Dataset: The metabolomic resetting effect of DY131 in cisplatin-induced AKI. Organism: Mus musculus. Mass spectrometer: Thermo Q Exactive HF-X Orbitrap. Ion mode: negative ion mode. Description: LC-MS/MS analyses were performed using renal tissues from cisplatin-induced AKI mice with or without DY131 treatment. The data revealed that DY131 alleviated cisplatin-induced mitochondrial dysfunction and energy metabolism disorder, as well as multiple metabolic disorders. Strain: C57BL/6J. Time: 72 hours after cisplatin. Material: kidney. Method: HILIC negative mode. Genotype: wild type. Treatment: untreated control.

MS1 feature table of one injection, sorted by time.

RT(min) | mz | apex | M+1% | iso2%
2.55 | 226.996 | 9.1e4 | - | -
2.55 | 169.016 | 7.0e4 | - | -
2.57 | 361.113 | 2.5e5 | 26 | -
2.57 | 257.077 | 2.2e5 | - | -
2.58 | 251.078 | 1.4e5 | - | -
2.58 | 226.012 | 1.2e5 | - | -
2.58 | 737.478 | 6.8e4 | - | -
2.58 | 142.050 | 6.5e4 | - | -
2.58 | 254.114 | 6.2e4 | - | -
2.58 | 285.055 | 6.0e4 | - | -
2.58 | 213.016 | 5.1e4 | - | -
2.58 | 92.024 | 4.7e4 | - | -
2.58 | 484.275 | 3.1e4 | - | -
2.60 | 154.025 | 2.4e5 | - | -
2.60 | 85.028 | 2.4e5 | - | -
2.60 | 189.052 | 2.0e5 | - | -
2.60 | 297.152 | 1.5e5 | - | -
2.60 | 248.079 | 1.4e5 | - | -
2.60 | 84.008 | 1.2e5 | - | -
2.60 | 784.520 | 1.2e5 | - | -
2.60 | 723.478 | 1.1e5 | - | -
2.60 | 789.510 | 8.1e4 | - | -
2.60 | 437.074 | 7.8e4 | - | -
2.60 | 175.024 | 6.5e4 | - | -
2.60 | 253.031 | 6.1e4 | - | -
2.60 | 734.474 | 5.5e4 | - | -
2.60 | 192.051 | 4.5e4 | - | -
2.60 | 235.973 | 4.2e4 | - | -
2.60 | 262.056 | 2.9e4 | - | -
2.61 | 185.021 | 1.8e5 | - | -
2.61 | 71.013 | 1.7e5 | - | -
2.61 | 143.107 | 1.0e5 | - | -
2.63 | 112.050 | 2.4e5 | - | -
2.63 | 90.027 | 5.3e4 | - | -
2.64 | 156.990 | 1.4e5 | - | -
2.64 | 323.088 | 1.3e5 | - | -
2.64 | 807.516 | 9.0e4 | - | -
2.64 | 755.487 | 7.4e4 | - | -
2.64 | 96.959 | 7.3e4 | - | -
2.64 | 234.061 | 6.9e4 | - | -
2.64 | 922.594 | 6.9e4 | - | -
2.64 | 157.990 | 4.4e4 | - | -
2.64 | 276.036 | 4.1e4 | - | -
2.66 | 783.517 | 2.6e5 | - | -
2.66 | 723.979 | 1.1e5 | 78 | -
2.66 | 207.024 | 6.2e4 | - | -
2.66 | 735.980 | 6.2e4 | - | -
2.67 | 179.001 | 1.5e5 | - | -
2.69 | 165.055 | 2.0e5 | - | -
2.69 | 912.576 | 2.0e5 | - | -
2.69 | 91.029 | 8.5e4 | - | -
2.69 | 228.160 | 8.4e4 | - | -
2.69 | 206.154 | 6.7e4 | - | -
2.69 | 221.154 | 4.0e4 | - | -
2.70 | 531.271 | 1.6e5 | - | -
2.70 | 250.144 | 1.4e5 | - | -
2.70 | 169.007 | 1.3e5 | - | -
2.70 | 236.041 | 1.1e5 | - | -
2.70 | 142.050 | 7.5e4 | - | -
2.70 | 252.160 | 6.8e4 | - | -
2.72 | 240.160 | 1.2e5 | - | -
2.72 | 93.033 | 1.1e5 | - | -
2.72 | 271.075 | 6.3e4 | - | -
2.72 | 265.075 | 4.8e4 | - | -
2.72 | 193.008 | 3.5e4 | - | -
2.73 | 824.582 | 2.2e5 | 57 | -
2.73 | 760.527 | 1.8e5 | - | -
2.73 | 154.036 | 8.5e4 | - | -
2.73 | 246.116 | 6.7e4 | - | -
2.73 | 182.092 | 4.6e4 | - | -
2.73 | 170.020 | 4.1e4 | - | -
2.75 | 226.144 | 2.6e5 | 18 | -
2.75 | 212.129 | 1.7e5 | - | -
2.75 | 137.035 | 1.3e5 | - | -
2.75 | 97.028 | 8.4e4 | - | -
2.75 | 254.139 | 6.8e4 | - | -
2.76 | 245.093 | 2.1e5 | - | -
2.76 | 187.087 | 1.7e5 | - | -
2.76 | 97.039 | 6.2e4 | - | -
2.76 | 232.028 | 4.5e4 | - | -
2.78 | 225.113 | 6.7e4 | - | -
2.79 | 826.595 | 2.2e5 | 52 | -
2.81 | 206.049 | 1.3e5 | - | -
2.81 | 499.293 | 1.1e5 | - | -
2.81 | 302.918 | 9.2e4 | - | -
2.81 | 479.277 | 5.4e4 | - | -
2.81 | 178.050 | 5.1e4 | - | -
2.81 | 127.014 | 4.9e4 | - | -
2.81 | 326.197 | 4.4e4 | - | -
2.82 | 300.920 | 8.6e4 | - | -
2.82 | 303.232 | 5.2e4 | - | -
2.84 | 752.523 | 1.8e5 | - | -
2.84 | 700.527 | 1.5e5 | - | -
2.84 | 698.512 | 1.4e5 | 46 | -
2.84 | 136.942 | 1.1e5 | - | -
2.84 | 497.287 | 6.7e4 | - | -
2.84 | 126.030 | 6.6e4 | - | -
2.84 | 90.026 | 3.7e4 | - | -
2.85 | 802.597 | 1.5e5 | - | -
2.85 | 179.037 | 9.8e4 | - | -
